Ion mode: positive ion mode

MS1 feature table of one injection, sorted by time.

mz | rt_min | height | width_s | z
584.599 | 17.06 | 1.6e1 | 5 | -
598.636 | 17.06 | 1.6e1 | 3 | -
583.585 | 17.06 | 1.4e1 | 5 | -
622.625 | 17.07 | 4.5e1 | 12 | -
1007.573 | 17.07 | 4.0e1 | 3 | -
568.580 | 17.07 | 3.7e1 | 7 | -
635.613 | 17.07 | 2.5e1 | 5 | -
567.561 | 17.07 | 2.1e1 | 4 | -
643.599 | 17.07 | 1.9e1 | 6 | -
705.662 | 17.07 | 1.8e1 | 4 | -
686.664 | 17.07 | 1.8e1 | 5 | -
700.680 | 17.07 | 1.8e1 | 6 | -
105.956 | 17.07 | 1.2e1 | 3 | -
633.399 | 17.07 | 8.1e0 | 6 | -
848.502 | 17.08 | 4.9e1 | 8 | -
916.470 | 17.08 | 4.6e1 | 7 | -
887.466 | 17.08 | 4.3e1 | 12 | -
674.662 | 17.08 | 4.1e1 | 3 | -
607.592 | 17.08 | 3.7e1 | 4 | -
578.561 | 17.08 | 3.6e1 | 5 | -
680.698 | 17.08 | 2.3e1 | 4 | -
718.727 | 17.08 | 1.7e1 | 4 | -
368.386 | 17.09 | 4.3e1 | 3 | -
658.609 | 17.09 | 3.4e1 | 5 | -
399.314 | 17.09 | 2.7e1 | 3 | -
591.568 | 17.09 | 2.6e1 | 3 | -
548.519 | 17.09 | 2.5e1 | 5 | -
645.609 | 17.09 | 2.2e1 | 5 | -
787.370 | 17.09 | 2.1e1 | 5 | -
922.491 | 17.09 | 2.0e1 | 5 | -
870.452 | 17.09 | 1.6e1 | 5 | -
929.560 | 17.10 | 4.9e1 | 5 | -
217.107 | 17.10 | 2.6e1 | 6 | -
686.655 | 17.10 | 1.7e1 | 4 | -
558.502 | 17.10 | 1.7e1 | 4 | -
632.608 | 17.11 | 4.4e1 | 13 | -
609.601 | 17.11 | 2.9e1 | 7 | -
690.672 | 17.11 | 2.7e1 | 5 | -
639.654 | 17.11 | 2.2e1 | 5 | -
938.488 | 17.11 | 1.3e1 | 5 | -
648.638 | 17.12 | 4.7e1 | 5 | -
550.530 | 17.12 | 3.8e1 | 6 | -
650.653 | 17.12 | 3.8e1 | 4 | -
574.529 | 17.12 | 3.3e1 | 3 | -
563.529 | 17.12 | 2.6e1 | 4 | -
672.635 | 17.12 | 2.5e1 | 6 | -
587.527 | 17.12 | 2.1e1 | 4 | -
911.508 | 17.12 | 1.8e1 | 6 | -
498.489 | 17.12 | 1.6e1 | 4 | -
882.504 | 17.12 | 1.4e1 | 4 | -
646.623 | 17.12 | 4.2e1 | 9 | -
827.401 | 17.12 | 3.6e1 | 12 | -
549.519 | 17.12 | 3.0e1 | 7 | -
884.455 | 17.12 | 1.0e1 | 6 | -
618.586 | 17.13 | 4.6e1 | 9 | -
867.426 | 17.13 | 3.7e1 | 11 | -
647.614 | 17.13 | 3.0e1 | 5 | -
679.621 | 17.13 | 1.8e1 | 5 | -
520.487 | 17.13 | 1.6e1 | 2 | -
915.451 | 17.14 | 4.8e1 | 5 | -
582.593 | 17.14 | 4.7e1 | 6 | -
605.574 | 17.14 | 3.3e1 | 7 | -
512.507 | 17.14 | 2.2e1 | 3 | -
543.458 | 17.14 | 1.5e1 | 5 | -
717.680 | 17.14 | 1.4e1 | 5 | -
540.546 | 17.15 | 3.4e1 | 2 | -
536.526 | 17.15 | 3.4e1 | 3 | -
631.589 | 17.15 | 3.1e1 | 10 | -
112.087 | 17.15 | 1.4e1 | 12 | -
105.955 | 17.15 | 1.3e1 | 3 | -
674.647 | 17.16 | 3.8e1 | 7 | -
654.613 | 17.16 | 2.5e1 | 5 | -
508.469 | 17.16 | 2.2e1 | 5 | -
659.633 | 17.16 | 2.1e1 | 4 | -
684.623 | 17.16 | 1.9e1 | 3 | -
797.510 | 17.17 | 2.5e1 | 6 | -
441.306 | 17.17 | 2.4e1 | 4 | -
112.091 | 17.17 | 1.9e1 | 6 | -
1067.575 | 17.17 | 1.6e1 | 5 | -
301.153 | 17.17 | 1.2e1 | 5 | -
636.642 | 17.17 | 5.0e1 | 5 | -
596.607 | 17.17 | 4.7e1 | 12 | -
688.671 | 17.17 | 3.4e1 | 5 | -
639.554 | 17.17 | 1.8e1 | 7 | -
597.623 | 17.17 | 1.8e1 | 3 | -
158.964 | 17.18 | 2.3e1 | 7 | -
655.587 | 17.18 | 1.9e1 | 5 | -
541.541 | 17.18 | 1.2e1 | 4 | -
584.626 | 17.18 | 1.2e1 | 5 | -
901.455 | 17.18 | 9.1e0 | 5 | -
604.567 | 17.19 | 5.0e1 | 5 | -
618.596 | 17.19 | 4.4e1 | 5 | -
564.534 | 17.19 | 4.3e1 | 6 | -
684.195 | 17.19 | 3.8e1 | 6 | -
633.605 | 17.19 | 3.6e1 | 4 | -
600.552 | 17.19 | 2.7e1 | 7 | -
629.588 | 17.19 | 2.1e1 | 7 | -
967.497 | 17.19 | 1.7e1 | 5 | -
603.554 | 17.20 | 4.2e1 | 9 | -
619.588 | 17.20 | 3.5e1 | 4 | -
